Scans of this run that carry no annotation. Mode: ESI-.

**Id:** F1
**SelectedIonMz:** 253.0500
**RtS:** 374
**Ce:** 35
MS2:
162.9451 (15) 181.0475 (17) 192.8269 (21) 207.0185 (999) 208.0323 (84) 209.1998 (438) 220.8275 (46) 224.1419 (42)
225.1431 (26) 226.0850 (46) 234.2365 (22) 235.0057 (56)
$$$$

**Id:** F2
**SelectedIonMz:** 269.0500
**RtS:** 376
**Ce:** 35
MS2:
130.0632 (78) 155.1784 (56) 176.2017 (79) 181.1945 (198) 185.0865 (41) 195.1299 (110) 196.9020 (133) 200.0765 (58)
201.1386 (37) 211.1224 (79) 223.0092 (180) 224.1061 (133) 225.0901 (886) 226.2857 (87) 227.1601 (90) 238.9214 (30)
250.9782 (999) 263.1397 (67)
$$$$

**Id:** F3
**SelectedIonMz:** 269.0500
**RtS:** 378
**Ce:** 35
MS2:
91.0448 (37) 111.0997 (37) 125.0834 (47) 133.1138 (46) 162.9619 (57) 165.1120 (118) 180.9596 (26) 195.1322 (21)
195.9764 (71) 197.2468 (125) 206.0711 (72) 213.1561 (95) 223.1046 (179) 225.1069 (677) 227.1407 (73) 231.2656 (74)
239.0372 (159) 250.9486 (999)
$$$$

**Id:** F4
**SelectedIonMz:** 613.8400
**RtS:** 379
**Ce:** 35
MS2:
425.4903 (999)
$$$$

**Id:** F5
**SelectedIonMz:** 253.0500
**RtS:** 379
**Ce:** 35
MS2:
124.0767 (14) 159.8444 (11) 167.1237 (14) 181.1314 (16) 182.2176 (19) 184.8984 (56) 191.1694 (25) 207.0466 (999)
209.0332 (389) 210.9394 (25) 222.8724 (42) 223.9623 (91) 224.8248 (61) 235.0135 (94)
$$$$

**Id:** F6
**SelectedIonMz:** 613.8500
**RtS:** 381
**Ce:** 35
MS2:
355.3043 (187) 498.7327 (192) 522.1622 (413) 523.7325 (828) 525.7096 (999) 540.1763 (480) 542.8630 (151) 561.1605 (404)
567.0506 (355) 569.1141 (377) 570.3132 (221) 591.6414 (141) 594.9551 (208) 595.9003 (514) 604.5762 (116)
$$$$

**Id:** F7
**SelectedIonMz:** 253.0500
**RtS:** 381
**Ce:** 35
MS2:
93.9842 (36) 127.9606 (33) 141.0504 (23) 161.1358 (25) 162.8161 (26) 165.0686 (18) 173.0835 (35) 182.9903 (23)
190.2461 (39) 191.0360 (105) 206.9764 (999) 207.8952 (54) 209.1311 (467) 210.9626 (68) 217.0061 (23) 224.9155 (49)
234.8600 (109)
$$$$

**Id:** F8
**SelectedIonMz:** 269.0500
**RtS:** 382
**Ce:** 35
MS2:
95.9439 (193) 169.2085 (30) 170.0886 (41) 177.0092 (36) 179.9918 (31) 181.0601 (188) 182.2205 (24) 196.0318 (65)
201.0924 (133) 206.1078 (43) 208.0347 (50) 210.1977 (68) 223.0733 (154) 223.8023 (111) 225.1371 (999) 227.1430 (74)
240.1422 (38) 250.8340 (740)
$$$$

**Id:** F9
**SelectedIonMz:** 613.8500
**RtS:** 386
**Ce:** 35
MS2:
450.2377 (715) 505.5910 (986) 524.0784 (883) 524.9014 (134) 525.7002 (320) 529.9101 (447) 551.8943 (184) 567.9353 (709)
568.5513 (373) 570.0167 (811) 571.0923 (999) 590.4984 (272) 595.1984 (255) 595.9399 (774)
$$$$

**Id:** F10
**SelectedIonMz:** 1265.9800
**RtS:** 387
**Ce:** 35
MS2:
1089.6570 (397) 1106.0999 (893) 1158.5280 (999) 1203.2526 (399) 1219.2955 (609)
$$$$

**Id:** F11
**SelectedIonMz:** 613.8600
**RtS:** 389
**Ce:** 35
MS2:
215.8747 (73) 448.3076 (148) 449.7466 (54) 467.9231 (305) 471.0441 (86) 526.0869 (99) 558.6534 (150) 567.6499 (999)
570.2401 (204) 571.0467 (132) 583.6853 (608) 596.1152 (590) 604.2502 (178)
$$$$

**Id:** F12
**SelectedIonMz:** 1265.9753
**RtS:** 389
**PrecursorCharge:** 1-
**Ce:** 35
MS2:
1006.4026 (211) 1085.6505 (275) 1106.0161 (999) 1219.1592 (284)
$$$$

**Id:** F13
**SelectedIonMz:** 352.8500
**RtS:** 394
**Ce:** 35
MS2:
147.0385 (16) 162.8205 (12) 190.8747 (36) 218.8622 (43) 262.9164 (999) 264.9866 (133) 272.0918 (11) 280.8625 (67)
290.8041 (20) 293.2874 (23) 306.8665 (51) 309.1210 (278) 316.2843 (12) 322.3417 (21) 323.1393 (51) 324.2250 (24)
334.2516 (16) 335.3540 (13)
$$$$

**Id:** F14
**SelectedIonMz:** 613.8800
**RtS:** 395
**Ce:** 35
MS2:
265.2642 (177) 404.1111 (281) 466.7857 (315) 492.7759 (143) 525.7419 (999) 532.3618 (328) 549.8563 (86) 551.4568 (331)
567.1603 (208) 567.9976 (747) 568.6786 (178) 569.9222 (155) 590.8506 (788) 596.2535 (40) 604.5309 (109)
$$$$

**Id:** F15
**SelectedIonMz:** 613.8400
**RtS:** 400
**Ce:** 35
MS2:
446.2512 (139) 481.3176 (81) 523.7835 (440) 525.7509 (83) 540.2807 (92) 542.7147 (164) 557.6277 (123) 567.2125 (287)
567.9346 (278) 569.3702 (999) 591.3147 (320) 595.4327 (170) 596.1425 (723)
$$$$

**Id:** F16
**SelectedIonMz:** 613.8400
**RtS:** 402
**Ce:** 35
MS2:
272.1229 (94) 394.3463 (152) 414.9304 (83) 467.3174 (531) 481.7351 (125) 507.8857 (156) 523.7891 (264) 525.8978 (920)
538.0294 (86) 557.5560 (187) 567.6175 (632) 571.0720 (116) 581.8135 (92) 595.2692 (999) 596.0706 (337) 604.6202 (156)
$$$$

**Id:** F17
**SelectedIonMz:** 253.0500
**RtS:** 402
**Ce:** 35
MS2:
116.9896 (28) 126.8917 (21) 135.0948 (15) 147.1315 (33) 182.1953 (36) 191.1385 (11) 194.1413 (19) 207.0024 (999)
208.9883 (383) 210.0520 (57) 211.2020 (54) 224.0914 (123) 225.1479 (121) 235.0532 (45) 236.2555 (27)
$$$$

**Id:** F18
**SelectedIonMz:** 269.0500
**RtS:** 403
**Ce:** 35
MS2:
88.0685 (34) 104.9075 (180) 133.0143 (27) 157.1569 (78) 169.1551 (337) 180.1418 (126) 183.0578 (75) 196.7916 (52)
201.9641 (34) 207.1827 (104) 222.9491 (119) 225.0000 (999) 225.9470 (94) 241.2384 (52) 242.0313 (313) 250.8088 (769)
$$$$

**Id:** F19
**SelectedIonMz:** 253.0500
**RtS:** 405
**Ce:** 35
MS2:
124.1207 (34) 135.0348 (21) 137.8784 (16) 139.0512 (13) 142.9735 (70) 154.8582 (28) 191.1531 (22) 193.0089 (26)
195.0154 (12) 206.9215 (999) 209.0269 (410) 209.8989 (31) 211.0279 (48) 222.8940 (19) 224.1783 (37) 234.8886 (68)
237.7794 (17) 250.8731 (24)
$$$$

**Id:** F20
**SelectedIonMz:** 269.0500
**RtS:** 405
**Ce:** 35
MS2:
90.8940 (39) 130.0695 (277) 139.0066 (37) 153.9780 (52) 172.8935 (43) 181.0157 (284) 197.0502 (294) 201.1450 (88)
211.0222 (53) 223.0875 (83) 225.1784 (999) 225.8855 (58) 227.1221 (137) 239.2929 (67) 240.0900 (44) 241.0367 (165)
249.2547 (76) 250.8588 (726)
$$$$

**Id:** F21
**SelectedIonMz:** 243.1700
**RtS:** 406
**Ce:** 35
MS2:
109.9035 (37) 112.0308 (16) 129.8423 (521) 136.9844 (25) 181.1378 (50) 186.9101 (20) 197.1410 (12) 199.1504 (999)
200.0712 (222) 209.2659 (25) 213.1031 (21) 225.0940 (92) 225.7466 (13) 227.0613 (177)
$$$$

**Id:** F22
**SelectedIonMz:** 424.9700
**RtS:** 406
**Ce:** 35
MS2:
128.0134 (175) 182.8760 (75) 227.1593 (104) 260.1371 (349) 261.1407 (217) 262.9938 (299) 296.1125 (329) 306.8401 (192)
332.1387 (532) 340.8611 (195) 378.1862 (60) 379.1617 (332) 380.8914 (999) 383.2176 (185) 407.0824 (602) 412.9604 (221)
$$$$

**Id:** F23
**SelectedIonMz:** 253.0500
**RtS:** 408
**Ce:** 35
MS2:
151.1289 (34) 162.9905 (24) 203.9707 (40) 207.0191 (999) 209.0522 (147) 210.9471 (115) 223.0800 (133) 224.2241 (60)
225.2465 (64) 235.0097 (129)
$$$$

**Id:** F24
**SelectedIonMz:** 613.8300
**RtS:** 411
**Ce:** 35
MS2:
490.9645 (86) 525.7276 (402) 538.0466 (92) 547.7324 (218) 549.8841 (176) 567.1804 (61) 567.9937 (999) 570.5626 (255)
572.0628 (395) 572.8230 (269) 581.6185 (854) 590.3519 (712) 591.7761 (195) 595.3356 (91) 596.0580 (240)
$$$$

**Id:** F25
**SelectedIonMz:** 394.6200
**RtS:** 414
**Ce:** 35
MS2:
185.0659 (207) 248.9675 (112) 263.1033 (204) 292.9684 (109) 306.0901 (227) 309.3109 (197) 332.3184 (312) 348.0671 (420)
348.7256 (240) 349.7945 (886) 350.8480 (164) 358.3531 (222) 376.0959 (999) 377.0836 (345)
$$$$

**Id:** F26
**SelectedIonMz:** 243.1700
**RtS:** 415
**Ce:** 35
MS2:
111.0945 (14) 129.1147 (36) 130.0882 (509) 140.0087 (11) 175.1122 (11) 183.1220 (19) 185.9899 (24) 196.8827 (31)
199.1607 (999) 200.0267 (211) 201.1375 (25) 206.8006 (12) 222.7667 (18) 225.0277 (61) 225.8137 (11) 227.8694 (14)
$$$$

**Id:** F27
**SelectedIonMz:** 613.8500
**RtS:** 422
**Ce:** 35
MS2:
471.4775 (113) 498.5286 (58) 512.5019 (499) 523.7238 (89) 526.0762 (365) 540.0036 (169) 567.8868 (139) 569.6948 (385)
570.4451 (285) 578.2858 (205) 590.2222 (240) 591.5637 (142) 596.3284 (999) 598.0678 (52) 599.7155 (101)
$$$$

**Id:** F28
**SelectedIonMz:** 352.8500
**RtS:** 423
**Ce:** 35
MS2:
163.0568 (13) 169.0279 (27) 191.0603 (74) 234.9174 (16) 243.2155 (11) 262.9461 (999) 264.7967 (97) 280.9555 (20)
307.0263 (171) 309.2698 (27) 324.6967 (21) 335.0913 (41) 335.8049 (19) 341.2116 (23)
$$$$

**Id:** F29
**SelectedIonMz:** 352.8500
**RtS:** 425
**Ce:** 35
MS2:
190.9342 (45) 218.9056 (173) 220.7680 (27) 262.8973 (999) 264.9711 (175) 280.6874 (26) 296.9044 (14) 306.2066 (56)
307.0159 (78) 309.1283 (105) 322.9930 (47)
$$$$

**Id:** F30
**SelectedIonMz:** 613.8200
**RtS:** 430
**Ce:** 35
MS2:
523.1856 (655) 568.1921 (999)
$$$$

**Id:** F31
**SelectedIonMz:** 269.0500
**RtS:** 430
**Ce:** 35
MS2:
154.9168 (89) 155.9405 (128) 157.0501 (44) 176.1377 (44) 178.8003 (53) 181.0685 (227) 197.0854 (481) 199.0886 (40)
213.0922 (69) 223.0262 (286) 223.7550 (160) 225.0273 (999) 225.8945 (81) 226.9310 (52) 241.2510 (132) 241.9776 (94)
249.1985 (60) 250.8679 (721)
$$$$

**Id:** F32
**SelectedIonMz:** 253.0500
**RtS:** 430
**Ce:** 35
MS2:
152.0042 (26) 164.0280 (29) 166.9295 (21) 168.0825 (22) 178.9819 (33) 182.0598 (21) 191.1916 (15) 206.9499 (999)
209.0132 (348) 210.0780 (66) 211.0532 (33) 216.9319 (15) 224.1455 (120) 234.9624 (141)
$$$$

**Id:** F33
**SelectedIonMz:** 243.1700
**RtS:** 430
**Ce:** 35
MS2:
109.8959 (98) 111.0074 (63) 113.0836 (14) 128.9649 (49) 130.0786 (756) 152.0975 (18) 153.0275 (46) 171.0797 (21)
195.1428 (59) 196.8126 (39) 199.1668 (999) 200.0311 (298) 205.0187 (20) 213.1686 (37) 214.9947 (12) 225.2030 (257)
225.9766 (87)
$$$$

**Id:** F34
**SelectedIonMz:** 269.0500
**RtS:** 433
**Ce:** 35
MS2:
127.9499 (79) 133.0060 (51) 141.9809 (43) 177.2174 (39) 181.0665 (310) 183.0595 (43) 222.9225 (193) 224.1304 (102)
224.9700 (999) 226.1440 (65) 241.1909 (164) 250.8748 (840)
$$$$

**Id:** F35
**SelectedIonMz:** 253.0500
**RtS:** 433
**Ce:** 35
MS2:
123.9257 (14) 150.9723 (23) 191.1770 (22) 192.9736 (16) 197.0549 (25) 207.0190 (999) 209.0729 (535) 211.1590 (31)
225.1035 (43) 225.9257 (20) 234.9204 (85) 236.1855 (39)
$$$$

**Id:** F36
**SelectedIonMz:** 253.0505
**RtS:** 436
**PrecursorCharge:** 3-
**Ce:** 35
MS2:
122.9308 (23) 126.8469 (22) 134.8998 (59) 155.1464 (14) 166.0590 (12) 183.1501 (28) 204.9590 (47) 206.9081 (999)
209.0569 (342) 210.9651 (22) 225.4514 (16) 234.8650 (125)
$$$$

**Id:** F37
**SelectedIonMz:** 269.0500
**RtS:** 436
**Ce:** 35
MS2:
135.0496 (71) 141.0330 (55) 164.0298 (98) 178.8230 (221) 180.0649 (164) 181.1185 (102) 181.9345 (86) 196.1086 (60)
197.1164 (237) 205.9191 (47) 210.1910 (44) 222.8931 (485) 225.0930 (999) 226.0929 (203) 226.8587 (103) 241.1093 (186)
242.1724 (80) 250.9365 (802)
$$$$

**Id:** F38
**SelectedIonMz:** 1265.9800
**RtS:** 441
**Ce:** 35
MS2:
905.8376 (134) 1006.0010 (85) 1106.0940 (999) 1165.5657 (76) 1229.8196 (81)
$$$$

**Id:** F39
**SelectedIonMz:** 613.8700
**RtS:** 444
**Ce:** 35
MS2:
325.1569 (136) 344.0842 (107) 448.7667 (167) 487.7916 (115) 508.1138 (114) 523.7084 (178) 530.1226 (283) 567.9257 (999)
569.0749 (190) 570.3210 (434) 595.1407 (278) 595.9890 (162) 604.2321 (631) 605.4028 (77)
$$$$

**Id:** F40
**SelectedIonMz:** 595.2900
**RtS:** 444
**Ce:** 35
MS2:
305.1728 (302) 333.2841 (87) 411.6999 (84) 415.2036 (183) 436.0675 (75) 472.5595 (91) 478.8011 (142) 505.9527 (124)
531.6091 (123) 533.7479 (615) 547.4137 (87) 549.4002 (999) 550.8262 (298) 551.8288 (236) 571.9818 (350) 572.8193 (102)
576.8803 (189) 577.9747 (82)
$$$$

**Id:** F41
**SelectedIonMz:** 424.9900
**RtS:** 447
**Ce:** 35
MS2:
181.9671 (133) 185.2370 (436) 295.8059 (670) 337.8896 (412) 341.0048 (293) 351.0973 (199) 362.2911 (139) 377.0790 (269)
378.3043 (366) 378.9542 (639) 380.1357 (870) 380.9868 (584) 382.0322 (999) 394.8156 (158) 405.8556 (156) 406.9237 (489)
408.2595 (309) 416.2474 (144)
$$$$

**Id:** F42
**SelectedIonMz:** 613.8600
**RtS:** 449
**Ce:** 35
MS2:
265.1800 (68) 383.3732 (278) 450.2596 (78) 479.5759 (227) 526.0572 (37) 551.8745 (85) 559.7944 (134) 567.7214 (358)
569.4070 (140) 590.7565 (230) 591.4582 (91) 595.5625 (419) 605.0688 (999)
$$$$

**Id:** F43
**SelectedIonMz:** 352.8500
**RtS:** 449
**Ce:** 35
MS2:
190.8741 (134) 205.1234 (82) 262.9338 (999) 265.0024 (232) 307.1774 (726) 334.9708 (213)
$$$$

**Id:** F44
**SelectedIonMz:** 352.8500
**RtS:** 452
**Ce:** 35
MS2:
146.8112 (25) 160.9901 (19) 190.7806 (112) 204.0166 (33) 218.9328 (66) 227.1216 (23) 234.9516 (50) 240.1262 (12)
252.9536 (17) 258.1323 (11) 262.9231 (999) 264.8660 (130) 307.1178 (38) 308.1777 (38) 309.0316 (119) 310.1093 (17)
323.1930 (32)
$$$$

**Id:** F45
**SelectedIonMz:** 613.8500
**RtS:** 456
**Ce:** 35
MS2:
298.6895 (67) 415.3354 (209) 485.6625 (197) 498.0249 (48) 501.2066 (146) 521.8118 (267) 523.8472 (209) 524.9396 (110)
525.8217 (311) 557.6823 (574) 567.8985 (835) 570.1756 (232) 590.0765 (999) 596.2844 (336) 599.1138 (199) 604.1367 (205)
605.3800 (98)
$$$$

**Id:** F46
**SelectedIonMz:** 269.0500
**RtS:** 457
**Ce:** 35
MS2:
129.8864 (71) 156.0345 (89) 179.9471 (87) 181.0736 (106) 183.0905 (99) 194.9203 (194) 196.1403 (322) 197.0037 (185)
201.1718 (73) 205.7984 (210) 210.9809 (57) 224.1321 (62) 225.1246 (999) 227.0184 (49) 232.8220 (104) 240.8903 (189)
250.2925 (94) 250.9453 (642)
$$$$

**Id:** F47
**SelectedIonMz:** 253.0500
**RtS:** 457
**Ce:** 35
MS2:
123.9041 (32) 133.0860 (20) 142.9724 (35) 146.9788 (21) 168.2021 (15) 181.0362 (52) 182.9951 (32) 185.1341 (24)
196.1944 (24) 197.1663 (24) 207.0789 (999) 209.1620 (284) 210.7762 (24) 224.1828 (70) 225.1207 (115) 226.9318 (45)
233.2092 (14) 235.0306 (173)
$$$$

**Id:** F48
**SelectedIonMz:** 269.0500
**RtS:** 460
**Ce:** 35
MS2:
113.9377 (111) 157.0119 (108) 177.1236 (28) 180.0628 (16) 181.0893 (52) 183.0903 (35) 195.0435 (116) 196.0920 (52)
201.1698 (30) 206.0726 (46) 207.9163 (92) 221.1329 (28) 222.9787 (191) 225.0968 (999) 227.0090 (71) 241.2421 (365)
250.9642 (278)
$$$$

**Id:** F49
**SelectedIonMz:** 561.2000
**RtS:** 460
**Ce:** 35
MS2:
387.0908 (114) 415.0090 (141) 472.8221 (598) 485.4880 (292) 492.5483 (341) 493.9481 (437) 509.5325 (270) 515.2775 (798)
530.3109 (367) 531.5565 (247) 532.9052 (169) 540.7747 (129) 542.3577 (999) 543.1719 (456) 551.5628 (338)
$$$$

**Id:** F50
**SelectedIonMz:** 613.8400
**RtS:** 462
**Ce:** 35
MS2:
442.7621 (97) 468.0461 (202) 513.6077 (131) 530.0704 (312) 560.9058 (128) 567.9714 (180) 568.7142 (94) 569.5377 (441)
570.5615 (795) 579.2946 (172) 583.3701 (999) 584.4383 (73) 590.6609 (132) 595.2180 (404) 596.0771 (309) 596.7267 (94)
604.8492 (78)
$$$$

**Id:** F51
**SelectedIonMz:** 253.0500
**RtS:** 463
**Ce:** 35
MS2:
126.9274 (27) 128.0831 (40) 182.1033 (22) 191.0066 (38) 198.1404 (27) 206.9819 (999) 209.0704 (213) 211.2418 (13)
223.1465 (39) 224.2490 (20) 226.1213 (14) 235.1027 (82)
$$$$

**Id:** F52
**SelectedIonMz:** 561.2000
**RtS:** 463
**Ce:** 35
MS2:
470.9015 (162) 494.2205 (579) 509.5101 (432) 515.0237 (310) 515.8164 (327) 516.5666 (332) 531.4909 (215) 534.9344 (115)
542.8436 (999)
$$$$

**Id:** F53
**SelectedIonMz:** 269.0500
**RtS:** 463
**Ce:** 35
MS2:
130.0240 (68) 155.1599 (47) 163.9836 (48) 181.0825 (158) 194.2015 (74) 201.1184 (228) 205.9624 (180) 208.1076 (57)
210.2321 (96) 223.1252 (211) 224.2604 (77) 225.0763 (999) 227.1858 (166) 242.2226 (64) 243.1940 (62) 249.2260 (88)
250.8594 (795) 269.0482 (106)
$$$$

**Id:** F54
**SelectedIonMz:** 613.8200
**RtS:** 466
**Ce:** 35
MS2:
311.8853 (164) 455.0550 (120) 466.4112 (139) 512.0042 (121) 521.8704 (87) 554.9218 (120) 565.3457 (325) 566.7026 (103)
567.4931 (230) 568.1503 (540) 569.5641 (223) 578.0866 (107) 582.7245 (107) 590.1213 (276) 591.1520 (999) 595.5862 (997)
596.7818 (310) 597.6386 (220)
$$$$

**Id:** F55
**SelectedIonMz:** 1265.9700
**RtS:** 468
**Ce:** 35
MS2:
1106.0330 (999)
$$$$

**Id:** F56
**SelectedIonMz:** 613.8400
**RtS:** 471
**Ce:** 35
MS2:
305.8834 (142) 385.1840 (232) 539.4819 (242) 567.6944 (572) 569.5737 (457) 582.0963 (217) 586.3248 (999) 588.0098 (178)
590.6479 (302) 596.0203 (307) 599.1658 (833) 606.4420 (428)
$$$$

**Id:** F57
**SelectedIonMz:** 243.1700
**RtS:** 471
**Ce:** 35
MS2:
116.0040 (34) 128.9562 (14) 130.0595 (594) 142.9608 (13) 152.0434 (11) 153.0989 (24) 175.0374 (28) 180.0263 (16)
180.9478 (53) 182.0730 (38) 195.1858 (11) 197.2184 (16) 199.1731 (999) 200.1717 (237) 213.2044 (10) 224.9651 (75)
226.0065 (82)
$$$$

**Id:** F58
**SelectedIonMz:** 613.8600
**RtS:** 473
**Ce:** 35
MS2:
228.1389 (361) 466.0554 (155) 497.4639 (106) 525.8560 (346) 537.9334 (210) 552.7938 (643) 567.9728 (935) 569.4797 (438)
581.3591 (932) 581.9697 (452) 583.7389 (713) 591.5325 (132) 595.2968 (999) 599.3659 (140) 604.3566 (981)
$$$$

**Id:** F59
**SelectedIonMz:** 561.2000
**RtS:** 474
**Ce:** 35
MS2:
261.2591 (196) 319.1023 (132) 396.0873 (521) 431.6995 (160) 471.8992 (131) 472.8968 (151) 486.7813 (120) 494.3926 (361)
498.5618 (155) 501.3651 (207) 514.9748 (717) 515.7717 (202) 516.6057 (190) 542.6452 (999) 543.3620 (610) 551.2556 (201)
552.2386 (211) 553.0004 (799)
$$$$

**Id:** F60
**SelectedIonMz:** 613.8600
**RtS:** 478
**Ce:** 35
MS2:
210.9971 (97) 492.1902 (78) 525.7970 (214) 533.3759 (720) 553.4416 (313) 567.6950 (639) 570.4908 (514) 576.7144 (223)
582.3799 (999) 595.6177 (537) 596.6433 (374) 605.4408 (175)
$$$$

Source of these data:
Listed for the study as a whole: food metagenome, blank sample
Instrument: LTQ-FT (Thermo Fisher Scientific)
Run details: organism: food metagenome; food: Natto
Study: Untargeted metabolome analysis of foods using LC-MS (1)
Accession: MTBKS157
